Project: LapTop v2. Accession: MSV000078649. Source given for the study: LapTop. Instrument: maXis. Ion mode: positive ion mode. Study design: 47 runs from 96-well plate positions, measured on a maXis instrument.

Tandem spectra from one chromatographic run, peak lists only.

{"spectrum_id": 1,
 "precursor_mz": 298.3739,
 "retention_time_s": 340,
 "peakList": [[259.0867, 333], [243.1593, 346], [209.1921, 300], [201.1544, 255], [197.0271, 248], [186.2229, 999], [183.1403, 379], [182.1111, 359], [180.0613, 333], [176.1338, 294], [167.0874, 242], [158.1857, 548], [156.1697, 307], [128.0631, 294], [125.0453, 268], [124.1198, 333], [122.0724, 287], [119.0831, 340], [105.0757, 281], [100.1088, 281], [79.9354, 281], [59.9038, 255]]}

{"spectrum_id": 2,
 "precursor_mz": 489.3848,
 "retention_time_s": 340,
 "peakList": [[487.3448, 999], [487.2953, 914], [471.3298, 255], [469.3235, 259], [458.0458, 255], [450.3456, 264], [375.2204, 264], [285.1511, 297], [280.1997, 278], [245.1417, 551], [203.1780, 245], [203.1420, 250], [197.1263, 316], [189.1304, 264], [180.1093, 273], [167.0617, 245], [165.1310, 255], [149.0982, 297], [137.0969, 259], [109.0318, 287], [107.0850, 255], [95.0879, 255]]}

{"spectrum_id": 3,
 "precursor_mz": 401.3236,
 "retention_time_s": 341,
 "peakList": [[399.3103, 431], [399.2239, 441], [375.1857, 607], [369.0826, 490], [324.1612, 431], [303.1566, 470], [283.2642, 999], [268.1394, 431], [263.2160, 421], [256.2713, 539], [239.1725, 450], [204.1437, 539], [159.9224, 705], [151.0439, 500], [149.1339, 431], [147.9948, 460], [145.1012, 470], [135.1226, 509], [128.0653, 480], [118.8966, 627], [103.0630, 421], [52.9983, 500]]}

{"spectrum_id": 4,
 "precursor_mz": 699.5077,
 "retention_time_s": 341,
 "peakList": [[697.4299, 999], [696.4023, 257], [682.4330, 369], [681.4359, 282], [531.3671, 248], [512.3348, 462], [511.3430, 949], [494.3154, 254], [493.3341, 292], [478.2754, 267], [461.2559, 245], [233.1129, 264], [227.1239, 347], [205.1209, 338], [175.0770, 251], [159.0800, 251], [153.0889, 242], [153.0545, 282], [139.0768, 273], [133.1022, 245], [109.0679, 276], [107.0845, 391]]}

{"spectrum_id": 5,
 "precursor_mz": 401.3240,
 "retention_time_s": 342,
 "peakList": [[399.7764, 165], [399.2214, 200], [343.2520, 236], [327.0459, 162], [323.3130, 165], [309.2528, 165], [284.2714, 348], [283.2636, 999], [279.1221, 165], [270.2437, 172], [254.3013, 172], [235.2278, 183], [235.1272, 183], [231.8335, 169], [229.0593, 186], [213.0579, 162], [211.1465, 176], [204.0640, 172], [195.1002, 165], [174.0995, 204], [120.0855, 183], [117.0864, 162]]}

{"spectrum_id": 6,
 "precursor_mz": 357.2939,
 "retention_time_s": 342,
 "peakList": [[337.2000, 500], [305.2930, 999], [297.0659, 677], [292.1680, 580], [288.1743, 870], [265.1034, 757], [245.2193, 548], [245.0699, 822], [229.1526, 660], [214.0605, 644], [213.1102, 628], [209.0367, 532], [188.1116, 773], [183.0810, 773], [181.0659, 709], [172.0877, 677], [169.1655, 725], [154.0826, 757], [143.9322, 790], [135.1156, 644], [133.0573, 757], [123.1182, 806]]}

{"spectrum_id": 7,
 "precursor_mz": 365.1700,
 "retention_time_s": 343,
 "peakList": [[363.2303, 734], [325.1536, 687], [243.0941, 687], [238.0452, 702], [237.1134, 702], [235.1761, 780], [210.0299, 687], [202.1314, 687], [189.1331, 999], [187.1366, 687], [185.0262, 843], [175.0639, 640], [167.0000, 812], [165.1625, 687], [160.0733, 812], [145.0653, 843], [142.0751, 780], [124.0821, 655], [105.0677, 765], [105.0244, 640], [100.1108, 765], [91.0593, 640]]}

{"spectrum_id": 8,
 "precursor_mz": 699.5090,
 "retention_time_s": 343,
 "peakList": [[697.4256, 872], [696.4368, 276], [695.3994, 272], [683.3995, 258], [681.4361, 781], [663.4331, 276], [529.3428, 327], [512.3369, 418], [511.3330, 999], [511.2726, 276], [474.2613, 265], [473.2528, 283], [403.2370, 243], [379.2990, 316], [361.2351, 661], [355.1415, 294], [338.1868, 251], [323.2524, 312], [227.1310, 367], [201.1093, 327], [145.1043, 272], [123.0807, 309]]}

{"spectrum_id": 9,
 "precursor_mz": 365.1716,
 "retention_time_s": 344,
 "peakList": [[343.2007, 263], [304.2310, 263], [272.9048, 287], [259.1252, 263], [239.1573, 305], [233.0949, 293], [205.0853, 251], [204.0813, 353], [203.1024, 275], [199.1486, 281], [195.0642, 281], [193.1188, 251], [184.8965, 299], [184.0079, 263], [181.1276, 395], [180.0934, 281], [129.0845, 281], [123.0786, 239], [106.0746, 269], [105.0303, 999], [92.0640, 317], [72.9140, 281]]}

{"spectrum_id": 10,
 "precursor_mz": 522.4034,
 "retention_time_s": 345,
 "peakList": [[520.3326, 111], [519.3233, 91], [505.3503, 163], [504.3436, 134], [375.1666, 99], [365.1336, 137], [348.2217, 94], [315.2161, 106], [251.1308, 80], [241.1727, 81], [211.0774, 77], [189.1277, 134], [185.1020, 113], [185.0786, 172], [184.0742, 999], [183.1431, 73], [149.1011, 86], [141.0945, 109], [125.0002, 228], [107.0870, 129], [105.0714, 89], [104.1048, 254]]}

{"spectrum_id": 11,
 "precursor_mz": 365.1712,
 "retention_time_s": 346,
 "peakList": [[289.1474, 772], [255.1455, 878], [247.2070, 757], [245.1820, 621], [244.1742, 651], [239.9758, 878], [237.1042, 711], [223.1242, 636], [221.1888, 636], [207.0968, 757], [204.1436, 711], [155.0884, 878], [151.1123, 727], [146.8744, 636], [133.1019, 666], [125.0587, 999], [125.0031, 621], [119.0835, 878], [116.0644, 832], [110.9714, 772], [105.0713, 802], [60.9922, 666]]}

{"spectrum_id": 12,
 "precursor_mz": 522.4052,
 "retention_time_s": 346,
 "peakList": [[520.3716, 124], [520.3331, 209], [519.3991, 128], [519.3305, 308], [504.3459, 120], [367.2510, 145], [339.2792, 139], [325.2325, 139], [293.2125, 126], [281.1834, 124], [258.1081, 165], [215.1122, 128], [213.0321, 124], [189.1249, 132], [184.0736, 999], [150.0971, 126], [145.1084, 168], [135.0440, 118], [128.0675, 132], [124.9979, 354], [111.0405, 122], [104.1044, 184]]}

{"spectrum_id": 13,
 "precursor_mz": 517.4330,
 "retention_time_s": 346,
 "peakList": [[515.3666, 999], [515.3066, 827], [501.3333, 333], [499.2978, 338], [497.1938, 301], [401.2609, 328], [333.2425, 419], [333.2070, 317], [318.2557, 295], [317.1994, 397], [289.1576, 328], [287.1693, 322], [217.1263, 311], [213.1335, 322], [199.0643, 295], [189.1249, 311], [175.0797, 311], [173.0830, 295], [166.0812, 290], [125.0950, 408], [121.0835, 317], [104.1043, 532]]}

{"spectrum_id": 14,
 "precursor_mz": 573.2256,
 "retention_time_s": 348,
 "peakList": [[571.4005, 640], [571.3632, 780], [571.3074, 806], [557.3269, 613], [516.3527, 640], [399.2385, 692], [387.2342, 736], [386.2353, 578], [385.2261, 999], [381.0959, 675], [332.1294, 569], [277.1437, 657], [233.0756, 587], [227.1285, 753], [223.1332, 675], [205.0938, 535], [195.1142, 780], [173.1333, 885], [149.0630, 780], [147.0335, 535], [145.0965, 526], [125.0959, 850]]}

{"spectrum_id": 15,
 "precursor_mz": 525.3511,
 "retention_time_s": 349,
 "peakList": [[523.3104, 999], [431.2775, 394], [413.2724, 557], [359.2355, 415], [339.2664, 387], [290.2881, 374], [259.1283, 462], [233.0760, 428], [225.7877, 374], [186.1369, 387], [184.0749, 591], [182.0977, 367], [171.0901, 435], [157.0560, 360], [145.1156, 394], [124.0711, 367], [121.0988, 591], [117.1381, 367], [109.0636, 564], [108.0891, 353], [103.0650, 381], [91.0532, 455]]}

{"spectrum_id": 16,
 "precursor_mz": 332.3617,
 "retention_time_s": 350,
 "peakList": [[276.1338, 55], [255.3173, 58], [242.2722, 47], [241.2750, 134], [240.2688, 999], [223.1333, 48], [187.1014, 56], [172.1244, 49], [167.0690, 56], [161.0940, 51], [149.1243, 63], [142.0728, 56], [140.9822, 48], [131.0099, 39], [128.0587, 46], [119.0854, 54], [110.9715, 44], [110.0997, 46], [91.0563, 264]]}

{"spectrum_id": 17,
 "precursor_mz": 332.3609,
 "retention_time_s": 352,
 "peakList": [[321.1788, 111], [317.2281, 146], [309.6660, 134], [276.1338, 123], [241.2729, 357], [240.2700, 999], [239.1358, 117], [228.1035, 157], [205.1537, 120], [204.1779, 151], [203.0798, 126], [192.0681, 128], [190.1575, 131], [190.1273, 120], [190.0835, 143], [181.0501, 111], [175.0430, 157], [167.0412, 114], [105.0755, 134], [105.0368, 137], [91.0540, 402], [91.0366, 134]]}

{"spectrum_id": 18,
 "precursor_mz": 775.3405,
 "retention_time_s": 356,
 "peakList": [[773.4698, 229], [773.4079, 41], [772.4753, 63], [712.4128, 47], [529.3134, 44], [475.2714, 44], [445.2561, 52], [443.1922, 45], [435.3154, 52], [435.2729, 138], [431.2743, 52], [415.2238, 48], [367.1371, 71], [366.1417, 275], [365.1363, 999], [314.2988, 44], [237.2270, 43], [208.1008, 56], [184.0702, 49], [183.1190, 72], [163.0745, 48], [132.0933, 42]]}

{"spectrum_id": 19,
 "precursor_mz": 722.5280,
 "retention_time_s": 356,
 "peakList": [[719.4814, 93], [719.4156, 134], [719.3658, 102], [463.2917, 92], [383.2583, 88], [383.2133, 84], [381.1105, 321], [379.2428, 91], [378.2646, 96], [365.1349, 334], [340.1794, 83], [335.6795, 86], [273.1777, 86], [225.1707, 81], [191.1109, 118], [186.0747, 82], [184.0726, 999], [171.1172, 117], [163.1148, 132], [149.1001, 120], [134.1106, 83], [104.1129, 78]]}

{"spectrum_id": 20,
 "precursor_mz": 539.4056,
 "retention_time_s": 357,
 "peakList": [[537.3283, 999], [536.3301, 375], [501.3170, 406], [366.1314, 418], [365.1309, 369], [349.2352, 460], [331.1439, 369], [279.1952, 363], [278.1827, 351], [245.1437, 436], [227.1301, 539], [211.0936, 842], [193.1552, 400], [184.0746, 333], [173.1311, 345], [167.1413, 436], [160.0858, 333], [159.1236, 357], [121.1039, 345], [109.1086, 418], [107.0794, 502], [105.0677, 333]]}

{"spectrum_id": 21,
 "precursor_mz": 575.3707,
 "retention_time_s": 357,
 "peakList": [[575.3749, 999], [573.3998, 545], [573.3218, 437], [572.3688, 206], [557.2952, 183], [492.3106, 189], [393.2137, 206], [391.2001, 228], [389.2192, 359], [387.2133, 457], [365.1353, 460], [361.1996, 212], [332.1926, 225], [331.1866, 297], [330.9739, 180], [286.1693, 196], [247.1288, 268], [234.0916, 186], [227.2061, 186], [161.1367, 268], [125.0978, 294], [109.0629, 186]]}

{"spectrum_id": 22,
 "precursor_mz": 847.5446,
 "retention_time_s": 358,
 "peakList": [[845.5373, 255], [845.4686, 203], [844.5243, 255], [686.4193, 407], [685.4946, 194], [685.4111, 393], [660.3587, 230], [659.3568, 782], [647.4191, 194], [592.2216, 624], [591.2252, 999], [497.3091, 239], [429.1709, 646], [421.2582, 212], [421.1261, 199], [405.1377, 347], [365.1378, 286], [347.0984, 501], [313.2736, 192], [243.0869, 329], [227.1229, 201], [189.1120, 192]]}

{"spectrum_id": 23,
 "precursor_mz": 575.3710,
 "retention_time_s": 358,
 "peakList": [[575.3759, 999], [573.4077, 509], [573.3238, 138], [572.3525, 116], [555.4131, 138], [485.3512, 107], [435.2091, 115], [419.2442, 102], [401.2213, 135], [391.1971, 127], [375.1919, 167], [365.1355, 119], [335.1356, 146], [331.1936, 215], [227.1261, 99], [209.0757, 138], [200.2276, 100], [171.1035, 107], [165.0895, 92], [148.1109, 95], [123.0388, 189], [107.0846, 134]]}

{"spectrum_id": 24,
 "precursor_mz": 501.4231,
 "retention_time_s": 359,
 "peakList": [[499.3397, 594], [499.3071, 648], [498.3189, 657], [485.3467, 585], [326.7801, 486], [313.2676, 999], [295.1841, 621], [248.1523, 486], [245.1362, 828], [227.1268, 738], [213.1104, 486], [191.1058, 558], [191.0595, 495], [189.1660, 729], [171.0991, 738], [148.1085, 504], [135.0764, 846], [125.0995, 684], [123.1139, 522], [121.0989, 531], [120.0878, 522], [107.0916, 576]]}

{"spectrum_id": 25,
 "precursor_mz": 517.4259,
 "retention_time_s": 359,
 "peakList": [[515.3669, 999], [515.3174, 226], [514.3459, 124], [481.3545, 134], [312.2713, 121], [311.2625, 232], [305.1925, 121], [245.1412, 237], [237.2243, 128], [227.1276, 611], [189.1615, 288], [189.0430, 124], [176.1470, 128], [175.1495, 281], [174.1627, 121], [171.1044, 173], [161.1292, 134], [153.0946, 134], [125.0963, 185], [110.1028, 211], [107.0867, 121], [101.0602, 136]]}

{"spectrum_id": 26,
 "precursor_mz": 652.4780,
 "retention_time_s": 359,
 "peakList": [[650.4471, 58], [649.4508, 83], [373.1637, 37], [365.1725, 43], [365.1379, 105], [361.2021, 33], [339.1995, 39], [337.1016, 44], [221.1180, 32], [211.1102, 35], [199.1124, 32], [185.0976, 45], [185.0760, 130], [184.0729, 999], [175.1153, 35], [169.1010, 36], [166.0678, 49], [127.1130, 45], [125.0003, 159], [109.1005, 43], [107.0843, 59], [98.9867, 43]]}

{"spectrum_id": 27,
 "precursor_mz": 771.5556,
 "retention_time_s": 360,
 "peakList": [[769.4646, 518], [767.4815, 402], [767.4222, 433], [758.0394, 370], [685.3705, 999], [567.3160, 381], [542.4166, 370], [485.2988, 359], [435.2140, 359], [423.2641, 460], [419.2195, 613], [404.2808, 365], [391.1931, 381], [387.2349, 412], [331.1804, 534], [283.0188, 486], [261.1972, 354], [243.1224, 650], [241.1545, 402], [241.0810, 396], [227.1254, 777], [171.1014, 365]]}

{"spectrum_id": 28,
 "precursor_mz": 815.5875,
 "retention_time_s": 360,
 "peakList": [[813.4853, 542], [812.5644, 480], [812.4496, 527], [729.4026, 999], [547.3525, 542], [523.2715, 519], [515.3323, 550], [495.3160, 511], [487.2998, 666], [475.2582, 503], [475.2219, 666], [436.2617, 581], [419.2358, 759], [405.2206, 527], [403.2713, 612], [333.2064, 589], [271.1502, 643], [227.1209, 581], [191.1038, 480], [185.0777, 565], [163.1118, 697], [146.1380, 480]]}

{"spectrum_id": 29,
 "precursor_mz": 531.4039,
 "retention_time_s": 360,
 "peakList": [[529.3500, 999], [513.3353, 468], [511.3135, 322], [457.2854, 410], [455.3137, 297], [416.2783, 435], [415.2812, 614], [372.2488, 531], [371.2480, 293], [369.2374, 339], [359.2206, 263], [319.1430, 276], [279.1544, 355], [260.0415, 263], [241.0955, 255], [227.1370, 330], [201.1472, 263], [189.1242, 410], [189.0923, 322], [153.1285, 330], [136.1440, 247], [107.0850, 347]]}

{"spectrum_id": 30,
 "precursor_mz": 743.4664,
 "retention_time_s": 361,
 "peakList": [[741.4938, 38], [739.9598, 48], [739.4464, 55], [485.3719, 42], [484.3714, 250], [483.3671, 999], [405.2936, 38], [404.2831, 52], [403.2805, 150], [313.2727, 110], [261.0356, 40], [245.1416, 45], [227.1288, 117], [189.1139, 45], [172.1059, 38], [171.1009, 226], [155.0109, 46], [153.0908, 63], [125.0955, 167], [109.1045, 45], [107.0843, 97], [97.1000, 77]]}

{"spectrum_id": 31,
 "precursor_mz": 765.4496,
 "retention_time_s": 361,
 "peakList": [[763.4324, 230], [746.4454, 58], [524.3718, 83], [507.3664, 69], [506.3518, 171], [505.3462, 474], [483.3743, 211], [437.2104, 64], [415.2169, 80], [403.2853, 67], [366.1393, 61], [365.1409, 58], [347.0801, 68], [284.0215, 112], [283.0170, 999], [265.0090, 83], [211.0925, 83], [203.0511, 137], [185.0383, 63], [176.9915, 61], [171.0982, 62], [125.0962, 91]]}

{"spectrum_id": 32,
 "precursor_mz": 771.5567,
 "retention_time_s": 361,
 "peakList": [[769.4554, 999], [768.4590, 484], [685.4321, 469], [531.2560, 477], [493.3267, 787], [489.2188, 469], [463.2617, 582], [431.2604, 522], [426.2591, 500], [403.2766, 567], [391.1917, 507], [365.1385, 689], [347.1699, 469], [336.2007, 560], [271.1392, 575], [245.1467, 567], [243.1307, 537], [227.1225, 515], [184.0682, 620], [171.0617, 567], [147.1220, 870], [142.0610, 787]]}

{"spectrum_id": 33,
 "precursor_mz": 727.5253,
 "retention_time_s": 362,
 "peakList": [[725.4375, 643], [724.4703, 489], [642.3565, 348], [641.3542, 999], [525.3141, 410], [507.3106, 390], [463.2539, 348], [383.2049, 643], [375.1975, 659], [365.1335, 448], [363.2194, 361], [293.2097, 361], [275.1616, 377], [262.1012, 369], [259.1247, 452], [243.1148, 452], [199.0947, 564], [186.0811, 369], [185.0806, 385], [171.1064, 452], [133.0996, 423], [125.1000, 357]]}

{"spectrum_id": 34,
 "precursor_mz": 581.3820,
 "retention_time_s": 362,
 "peakList": [[579.4119, 14], [579.3153, 40], [578.8647, 28], [578.3486, 13], [438.2253, 13], [437.2141, 17], [394.2239, 16], [393.2249, 55], [319.1567, 14], [307.1971, 17], [305.2121, 26], [303.1447, 24], [302.1446, 130], [301.1416, 999], [249.1136, 16], [245.0798, 22], [227.1310, 14], [211.0986, 14], [189.1230, 14], [171.0987, 14], [125.1001, 15], [97.0997, 17]]}

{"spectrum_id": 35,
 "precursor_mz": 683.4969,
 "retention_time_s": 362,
 "peakList": [[681.4209, 999], [680.4545, 363], [680.4034, 261], [598.3302, 360], [597.3243, 617], [435.2153, 577], [429.2421, 273], [404.2751, 313], [403.2833, 562], [403.2429, 360], [383.1975, 264], [365.1324, 354], [331.1784, 320], [243.1210, 727], [232.0883, 298], [227.1229, 292], [211.0947, 329], [199.0980, 344], [184.0751, 320], [171.1014, 558], [156.0767, 279], [155.0658, 348]]}

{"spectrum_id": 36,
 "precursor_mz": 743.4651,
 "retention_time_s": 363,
 "peakList": [[741.4489, 124], [740.4837, 105], [739.4575, 105], [517.3163, 109], [484.3711, 340], [483.3683, 999], [467.1944, 120], [465.3187, 118], [463.2913, 129], [427.2715, 110], [245.1340, 130], [189.1146, 101], [173.1293, 109], [171.0995, 309], [154.0898, 108], [125.0943, 392], [123.0390, 119], [109.1034, 118], [109.0257, 177], [107.0863, 111], [97.1020, 158], [95.0853, 110]]}

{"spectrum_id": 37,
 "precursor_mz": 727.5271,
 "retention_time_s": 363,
 "peakList": [[725.4519, 999], [641.3480, 398], [585.3373, 508], [551.3549, 446], [433.2560, 331], [417.2735, 327], [401.2286, 539], [375.2030, 389], [287.1475, 358], [245.1404, 429], [227.1272, 738], [217.0870, 323], [209.1108, 389], [187.1069, 349], [186.0856, 345], [184.0775, 455], [159.1207, 415], [155.0762, 451], [143.1320, 371], [125.0055, 380], [111.0417, 433], [105.0711, 468]]}

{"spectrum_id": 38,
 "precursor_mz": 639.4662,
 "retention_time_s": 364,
 "peakList": [[636.3825, 59], [607.8878, 51], [554.2966, 52], [553.2990, 170], [366.1337, 116], [365.1367, 531], [287.1469, 68], [227.1255, 65], [215.0853, 80], [203.1054, 50], [199.0950, 57], [186.0812, 53], [185.0784, 103], [184.0738, 999], [171.0669, 60], [169.1054, 51], [156.0770, 55], [141.0555, 57], [127.0350, 53], [124.9985, 71], [111.0390, 74], [104.1080, 58]]}

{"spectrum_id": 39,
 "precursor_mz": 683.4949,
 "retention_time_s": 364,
 "peakList": [[681.4274, 331], [680.4250, 474], [680.3830, 361], [629.3356, 246], [511.3258, 249], [505.3454, 235], [481.2948, 232], [407.2578, 252], [366.1412, 283], [365.2005, 252], [345.1600, 402], [342.2090, 262], [331.1713, 266], [311.2279, 262], [219.1679, 375], [191.1131, 252], [185.0820, 262], [184.0730, 999], [183.0975, 259], [171.0697, 300], [159.1164, 303], [107.0827, 273]]}

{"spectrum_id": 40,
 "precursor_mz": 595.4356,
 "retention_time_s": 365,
 "peakList": [[593.3629, 456], [563.3527, 299], [517.3755, 456], [510.2791, 441], [509.2730, 475], [347.1744, 257], [332.1838, 357], [331.1695, 283], [322.2203, 226], [320.2228, 215], [319.2245, 999], [302.1399, 218], [301.1419, 532], [271.1438, 210], [243.1187, 296], [232.0871, 207], [200.1039, 223], [186.0841, 260], [171.0611, 449], [156.0807, 236], [155.0672, 328], [109.1020, 296]]}

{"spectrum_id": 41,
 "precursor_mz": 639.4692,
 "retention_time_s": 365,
 "peakList": [[637.3958, 124], [607.3925, 68], [561.3982, 76], [553.2968, 73], [437.3336, 75], [419.2145, 70], [369.2397, 69], [365.1371, 317], [287.1449, 76], [215.0884, 65], [201.1182, 72], [199.1103, 65], [197.0994, 68], [185.0773, 64], [184.0735, 999], [183.0984, 68], [171.1021, 75], [159.1182, 90], [141.0531, 73], [124.9993, 137], [109.1001, 65], [104.1023, 73]]}

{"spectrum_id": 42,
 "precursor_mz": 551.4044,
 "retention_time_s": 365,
 "peakList": [[549.3832, 420], [549.3423, 712], [548.3588, 255], [534.3470, 239], [533.3428, 293], [473.3425, 210], [466.2484, 245], [465.2466, 999], [425.2153, 219], [339.2514, 213], [333.1861, 216], [303.1460, 356], [291.1836, 267], [287.1470, 258], [282.2742, 223], [271.1542, 274], [175.8174, 204], [171.0651, 356], [156.0742, 239], [155.0674, 385], [111.0416, 258], [91.0556, 219]]}

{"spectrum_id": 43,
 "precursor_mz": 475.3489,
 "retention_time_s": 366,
 "peakList": [[473.3423, 999], [473.2950, 675], [437.3425, 216], [341.2112, 276], [289.1769, 242], [273.1646, 213], [272.2386, 209], [266.1733, 279], [225.1060, 268], [215.1824, 373], [201.1616, 302], [198.1034, 209], [193.1140, 227], [192.1067, 205], [177.1152, 328], [174.0710, 261], [148.1812, 205], [146.1068, 238], [142.9441, 216], [141.0872, 246], [136.1255, 220], [109.0995, 213]]}

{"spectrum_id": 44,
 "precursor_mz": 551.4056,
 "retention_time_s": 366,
 "peakList": [[549.3793, 999], [549.3241, 397], [548.3563, 514], [525.2614, 313], [520.3554, 490], [465.2457, 921], [425.2204, 426], [339.2501, 338], [317.1680, 333], [303.1385, 500], [287.1475, 612], [259.1541, 289], [215.0927, 367], [193.1249, 308], [189.1224, 294], [171.0622, 886], [170.0842, 313], [127.0403, 720], [119.0803, 357], [111.0805, 313], [111.0421, 392], [81.0774, 299]]}

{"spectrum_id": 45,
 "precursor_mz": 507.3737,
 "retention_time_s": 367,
 "peakList": [[505.3188, 819], [475.3040, 536], [437.2903, 343], [421.2184, 999], [394.3800, 349], [381.1914, 415], [339.2799, 433], [301.1831, 337], [295.1707, 373], [293.2177, 391], [291.2684, 385], [227.1262, 446], [227.0536, 355], [215.0816, 530], [213.1483, 355], [191.1048, 451], [172.0981, 337], [155.0697, 662], [142.0588, 777], [136.0883, 349], [129.0658, 481], [109.0993, 439]]}

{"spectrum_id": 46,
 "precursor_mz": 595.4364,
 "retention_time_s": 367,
 "peakList": [[593.3695, 982], [592.3497, 587], [564.3588, 639], [563.8560, 806], [563.3564, 999], [517.3746, 535], [509.2694, 780], [347.1659, 684], [333.2030, 578], [331.1655, 552], [325.2297, 745], [319.2216, 596], [303.1638, 569], [301.1438, 613], [297.2451, 780], [279.1025, 543], [267.1182, 552], [261.0869, 517], [243.1197, 911], [175.1527, 613], [155.0886, 841], [141.0517, 508]]}

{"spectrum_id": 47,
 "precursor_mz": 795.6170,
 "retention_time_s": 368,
 "peakList": [[793.5103, 828], [793.4711, 999], [792.4304, 639], [791.4501, 558], [691.4451, 711], [515.3010, 594], [514.3264, 576], [507.2992, 576], [501.3143, 864], [499.2985, 576], [438.2912, 576], [395.2493, 720], [289.1343, 549], [250.1519, 558], [227.1244, 648], [225.1579, 756], [225.0654, 576], [191.1037, 684], [183.1183, 630], [161.0915, 657], [111.0428, 576], [107.1217, 603]]}

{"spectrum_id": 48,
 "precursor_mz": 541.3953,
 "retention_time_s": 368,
 "peakList": [[539.3525, 999], [539.2836, 85], [538.3926, 151], [538.3369, 199], [536.8091, 84], [507.3591, 100], [487.3020, 81], [441.3313, 114], [429.2635, 112], [403.2556, 112], [401.2227, 103], [371.2186, 89], [335.1843, 99], [328.2018, 82], [295.1297, 81], [293.2067, 133], [277.2232, 116], [277.2054, 90], [277.1387, 106], [261.1092, 93], [156.1083, 93], [125.0968, 89]]}

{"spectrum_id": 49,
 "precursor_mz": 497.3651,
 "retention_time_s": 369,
 "peakList": [[495.4326, 407], [495.3220, 584], [494.3017, 484], [481.3697, 430], [457.7442, 407], [452.2935, 415], [425.3534, 407], [403.6710, 430], [340.2455, 423], [326.1624, 438], [319.2183, 430], [318.2384, 438], [283.2452, 453], [273.1844, 453], [245.1917, 430], [243.1626, 453], [198.1034, 423], [163.1500, 438], [159.1145, 407], [155.1040, 661], [144.0828, 484], [133.0848, 999]]}

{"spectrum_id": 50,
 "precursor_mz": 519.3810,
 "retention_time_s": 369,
 "peakList": [[517.4669, 93], [517.3766, 999], [517.2180, 72], [516.8303, 80], [516.3687, 194], [516.3126, 104], [481.3446, 162], [401.2870, 82], [361.2296, 98], [319.2272, 73], [311.2569, 118], [279.2255, 80], [267.1173, 72], [261.1783, 74], [245.1385, 199], [227.1249, 151], [226.1478, 72], [199.1600, 79], [189.1213, 96], [187.1382, 91], [171.1033, 113], [135.1177, 102]]}

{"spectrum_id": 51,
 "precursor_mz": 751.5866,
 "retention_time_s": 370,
 "peakList": [[749.4468, 999], [748.6138, 213], [747.4613, 235], [731.4289, 217], [693.4387, 231], [623.4141, 249], [583.3070, 210], [518.2483, 242], [509.2858, 213], [507.3136, 227], [457.2976, 299], [450.2532, 227], [364.8813, 231], [275.2028, 306], [257.7476, 235], [195.0560, 203], [192.1012, 227], [184.0708, 263], [179.0809, 206], [170.0904, 220], [155.1158, 203], [120.9699, 203]]}

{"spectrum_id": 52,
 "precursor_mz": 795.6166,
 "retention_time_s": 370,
 "peakList": [[793.4746, 999], [754.5156, 471], [683.4054, 507], [675.4801, 591], [627.3487, 485], [597.3293, 415], [541.8382, 415], [501.2888, 500], [473.2880, 450], [469.3250, 408], [455.2439, 507], [425.2550, 422], [405.2369, 429], [375.2456, 697], [277.1493, 556], [211.1064, 408], [187.1069, 732], [184.0754, 521], [183.0625, 415], [167.1184, 408], [141.0673, 626], [115.0535, 478]]}

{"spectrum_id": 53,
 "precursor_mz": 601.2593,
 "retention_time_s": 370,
 "peakList": [[599.3510, 180], [598.3899, 83], [543.3333, 76], [485.2776, 101], [480.1724, 167], [479.1662, 702], [421.1222, 84], [416.1912, 66], [409.1239, 88], [382.0955, 81], [381.0943, 764], [319.2212, 125], [261.1075, 162], [234.0747, 205], [233.0791, 999], [231.0674, 69], [182.0653, 65], [171.0387, 164], [157.0252, 160], [149.0617, 98], [109.0982, 70], [105.0319, 137]]}

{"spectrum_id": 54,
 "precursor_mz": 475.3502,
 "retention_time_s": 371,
 "peakList": [[473.8047, 387], [473.3411, 943], [473.2924, 999], [472.3434, 311], [472.3022, 652], [456.4509, 285], [455.3767, 285], [455.3380, 387], [440.8251, 311], [344.1588, 326], [341.2028, 321], [304.0191, 321], [291.2016, 357], [287.2096, 290], [246.1688, 362], [228.0851, 459], [177.1117, 474], [167.1036, 413], [166.0926, 316], [150.1360, 280], [145.1034, 428], [123.0784, 484]]}

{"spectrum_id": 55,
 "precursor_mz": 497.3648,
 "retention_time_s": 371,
 "peakList": [[495.3384, 999], [494.3366, 406], [492.8886, 289], [480.3729, 289], [479.3614, 441], [475.2705, 269], [453.3124, 489], [390.1376, 304], [363.1505, 284], [360.4083, 289], [355.1875, 284], [331.1800, 269], [291.2170, 269], [279.1486, 279], [242.1771, 279], [223.0979, 338], [209.1143, 294], [165.0891, 357], [155.0957, 313], [138.0624, 269], [137.0956, 274], [120.9543, 269]]}

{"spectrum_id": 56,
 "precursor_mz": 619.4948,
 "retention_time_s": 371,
 "peakList": [[617.4178, 999], [617.3118, 202], [616.4267, 196], [616.3568, 271], [585.3722, 291], [558.4316, 186], [447.2825, 186], [320.2235, 183], [319.2240, 359], [276.1532, 300], [245.1477, 366], [227.1251, 255], [181.0525, 196], [171.0978, 232], [157.1007, 215], [147.1187, 320], [145.1024, 186], [135.0809, 251], [135.0495, 222], [111.0392, 183], [109.1070, 251], [109.0664, 183]]}

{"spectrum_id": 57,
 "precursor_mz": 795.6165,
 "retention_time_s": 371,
 "peakList": [[793.5293, 607], [793.4842, 721], [792.4387, 405], [791.5035, 430], [791.4323, 462], [780.4019, 360], [663.4517, 462], [519.3298, 512], [507.2739, 588], [495.3447, 506], [485.2846, 537], [465.3022, 620], [453.2505, 582], [405.2511, 360], [379.1843, 405], [365.2179, 373], [319.2354, 632], [286.9940, 405], [281.2003, 373], [245.1347, 430], [184.0735, 999], [111.1159, 373]]}

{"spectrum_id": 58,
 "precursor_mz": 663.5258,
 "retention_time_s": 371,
 "peakList": [[661.4521, 287], [661.4001, 166], [660.4102, 108], [545.3840, 125], [493.3302, 163], [454.3461, 140], [437.2992, 135], [433.2716, 111], [366.1394, 108], [365.2277, 133], [365.1319, 316], [349.1868, 119], [345.2057, 135], [275.2141, 149], [215.1762, 173], [184.0734, 999], [167.1078, 105], [163.1116, 165], [125.0926, 109], [124.9999, 143], [119.0873, 111], [91.0517, 143]]}

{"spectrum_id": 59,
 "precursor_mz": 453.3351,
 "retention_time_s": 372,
 "peakList": [[451.3046, 999], [451.2668, 633], [450.7799, 926], [417.7627, 532], [395.2296, 468], [359.2713, 468], [303.1800, 477], [254.1744, 477], [221.2390, 486], [221.1403, 541], [206.1629, 550], [202.2133, 504], [189.1330, 477], [184.0671, 468], [173.1353, 486], [157.1082, 468], [149.1314, 825], [149.0998, 495], [147.1154, 513], [124.0854, 578], [117.0864, 513], [111.0761, 559]]}

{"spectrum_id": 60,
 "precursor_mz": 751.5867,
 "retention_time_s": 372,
 "peakList": [[749.4791, 659], [749.4372, 999], [733.4227, 513], [651.3863, 439], [577.3388, 397], [565.3770, 308], [563.3154, 392], [466.3177, 324], [463.2567, 455], [410.2169, 387], [403.2389, 340], [363.2177, 392], [351.2037, 408], [281.1423, 382], [279.1916, 523], [269.2214, 439], [209.1163, 376], [184.0730, 376], [163.1141, 329], [158.1293, 319], [123.0467, 382], [116.1479, 308]]}

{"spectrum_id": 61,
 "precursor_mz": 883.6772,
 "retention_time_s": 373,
 "peakList": [[881.5662, 678], [881.4775, 552], [879.5043, 469], [699.4803, 515], [521.2939, 455], [506.3159, 447], [461.2704, 440], [447.2892, 462], [401.2385, 462], [351.1806, 432], [349.1571, 596], [341.2100, 500], [293.2085, 723], [291.1547, 544], [277.1753, 596], [257.1568, 484], [227.1290, 589], [175.1085, 537], [143.1150, 432], [133.1075, 999], [109.0982, 537], [107.0845, 686]]}

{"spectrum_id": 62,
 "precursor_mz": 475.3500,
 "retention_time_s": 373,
 "peakList": [[473.3391, 999], [473.2909, 729], [463.7276, 246], [441.3389, 221], [437.3341, 225], [430.3369, 262], [409.2589, 270], [385.2083, 344], [377.2181, 229], [366.8928, 250], [334.2741, 233], [318.7560, 217], [313.2134, 221], [285.1576, 295], [279.2151, 241], [205.1202, 319], [178.1117, 221], [175.1512, 258], [135.0786, 311], [95.0878, 241], [95.0510, 217], [83.0879, 217]]}

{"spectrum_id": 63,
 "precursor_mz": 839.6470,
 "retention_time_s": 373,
 "peakList": [[837.5438, 999], [837.4883, 848], [836.5232, 773], [835.5750, 726], [834.1152, 547], [681.4501, 782], [519.3420, 744], [498.7473, 650], [469.7469, 566], [375.2283, 763], [369.2178, 886], [353.1783, 707], [335.1404, 594], [310.1595, 735], [307.1933, 547], [271.1306, 603], [242.2022, 594], [184.0744, 989], [147.1175, 961], [123.0825, 584], [121.1098, 537], [109.1024, 801]]}
